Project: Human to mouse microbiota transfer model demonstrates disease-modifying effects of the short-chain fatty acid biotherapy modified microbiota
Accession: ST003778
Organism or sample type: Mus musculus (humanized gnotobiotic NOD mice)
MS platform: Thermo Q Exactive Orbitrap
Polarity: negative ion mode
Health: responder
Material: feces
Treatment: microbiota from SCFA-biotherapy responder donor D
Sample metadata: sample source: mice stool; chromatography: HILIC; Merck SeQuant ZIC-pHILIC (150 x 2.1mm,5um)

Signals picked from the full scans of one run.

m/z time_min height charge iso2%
170.0823 7.67 1.6e6 - -
240.0877 7.67 1.6e6 - -
326.2090 7.67 1.5e6 - -
171.0663 7.67 1.4e6 - -
281.1399 7.67 1.4e6 - -
180.0665 7.67 1.3e6 - -
101.0243 7.67 1.1e6 - -
441.1460 7.69 2.8e6 - -
314.1724 7.69 2.5e6 - -
224.6087 7.69 2.5e6 - -
166.0511 7.69 2.3e6 - -
528.2636 7.69 2.3e6 - -
450.2228 7.69 2.2e6 - -
328.1882 7.69 2.2e6 - -
236.0585 7.69 2.2e6 - -
124.0403 7.69 2.2e6 - -
189.0768 7.69 2.2e6 - -
375.1740 7.69 2.1e6 - -
250.0725 7.69 2.1e6 - -
258.6565 7.69 2.1e6 - -
221.0931 7.69 2.0e6 - -
213.0770 7.69 2.0e6 - -
287.1498 7.69 1.9e6 - -
151.0514 7.69 1.9e6 - -
217.1086 7.69 1.8e6 - -
360.1770 7.69 1.8e6 - -
210.0772 7.69 1.7e6 - -
156.0667 7.69 1.7e6 - -
429.1983 7.69 1.7e6 - -
466.2920 7.69 1.7e6 - -
254.1033 7.69 1.6e6 - -
167.0350 7.69 1.6e6 - -
311.0779 7.69 1.6e6 - -
423.2054 7.69 1.6e6 - -
261.1132 7.69 1.6e6 - -
259.1184 7.69 1.5e6 - -
458.2644 7.69 1.5e6 - -
389.1237 7.69 1.5e6 - -
157.0505 7.69 1.3e6 - -
245.1142 7.70 2.6e6 - -
174.0974 7.70 2.6e6 - -
126.0560 7.70 2.5e6 - -
122.0534 7.70 2.5e6 - -
199.0614 7.70 2.4e6 - -
265.1446 7.70 2.2e6 - -
119.0171 7.70 2.0e6 - -
212.0563 7.70 1.8e6 - -
260.1142 7.70 1.8e6 - -
129.0557 7.70 1.6e6 - -
245.1396 7.70 1.5e6 - -
223.1088 7.70 1.4e6 - -
208.0616 7.70 1.4e6 - -
261.0878 7.70 1.3e6 - -
169.0506 7.72 2.2e6 - -
357.0797 7.72 2.0e6 - -
289.1657 7.72 2.0e6 - -
279.1224 7.72 1.9e6 - -
187.0612 7.72 1.9e6 - -
241.2174 7.72 1.2e6 - -
179.0020 7.73 2.4e6 - -
145.0506 7.73 2.0e6 - -
188.0564 7.73 2.0e6 - -
233.0669 7.73 1.9e6 - -
285.0615 7.73 1.8e6 - -
186.0230 7.73 1.5e6 - -
610.1483 7.73 1.2e6 - -
159.0299 7.73 1.1e6 - -
256.0822 7.73 1.0e6 - -
320.0784 7.73 9.2e5 - -
289.0635 7.75 2.3e6 2 -
292.1305 7.75 2.2e6 - -
150.0559 7.75 1.9e6 - -
277.0717 7.75 1.8e6 - -
231.0513 7.75 1.5e6 - -
367.1621 7.75 1.4e6 - -
196.0285 7.75 1.3e6 - -
345.0979 7.75 1.1e6 - -
178.0259 7.75 1.1e6 - -
219.1237 7.75 8.6e5 - -
171.0299 7.76 2.2e6 - -
579.1352 7.76 1.3e6 - -
341.0873 7.78 1.1e6 - -
217.6010 7.78 6.7e5 - -
265.1073 7.79 1.3e6 - -
329.0836 7.79 9.5e5 - -
181.0689 7.79 9.5e5 - -
137.0356 7.79 6.9e5 - -
290.0672 7.79 5.3e5 - -
139.0594 7.79 5.0e5 - -
302.1358 7.81 6.2e5 - -
257.0786 7.81 4.2e5 - -
257.1145 7.81 4.1e5 - -
329.1828 7.82 2.3e6 - -
293.1759 7.82 1.0e6 - -
165.0282 7.82 9.3e5 - -
459.1296 7.82 7.0e5 - -
341.1821 7.82 6.9e5 - -
436.2078 7.82 6.5e5 - -
352.1034 7.82 3.8e5 - -
116.9344 7.82 3.6e5 - -
